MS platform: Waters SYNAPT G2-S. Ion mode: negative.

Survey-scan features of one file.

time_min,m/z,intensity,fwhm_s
12.89,197.963,1.3e2,7
12.89,238.010,1.2e2,20
12.89,208.921,9.3e1,7
12.91,425.363,6.2e2,7
12.91,119.947,2.2e2,29
12.91,338.208,2.0e2,21
12.91,130.944,1.9e2,8
12.91,353.194,1.7e2,9
12.91,805.616,1.7e2,26
12.91,491.344,1.6e2,7
12.91,224.999,1.2e2,13
12.91,117.164,1.1e2,8
12.91,681.514,7.5e1,10
12.93,258.848,3.1e2,13
12.93,585.325,2.5e2,10
12.93,391.001,2.2e2,18
12.93,143.929,1.9e2,12
12.93,307.823,1.7e2,5
12.93,586.329,1.6e2,5
12.93,208.825,1.5e2,16
12.93,334.839,1.4e2,6
12.93,353.217,1.2e2,9
12.94,145.925,3.5e2,14
12.94,173.082,3.0e2,35
12.94,353.204,2.1e2,7
12.94,165.042,1.7e2,33
12.94,397.224,1.7e2,7
12.94,185.912,1.5e2,29
12.94,427.849,1.5e2,7
12.94,221.084,1.4e2,10
12.96,383.317,5.6e2,7
12.96,354.752,1.6e2,14
12.96,201.039,1.2e2,21
12.96,135.045,8.2e1,15
12.98,919.703,5.2e2,31
12.98,174.953,2.0e2,10
12.98,210.820,1.5e2,16
12.98,432.193,1.2e2,12
12.98,209.015,1.1e2,10
12.99,158.940,2.9e2,15
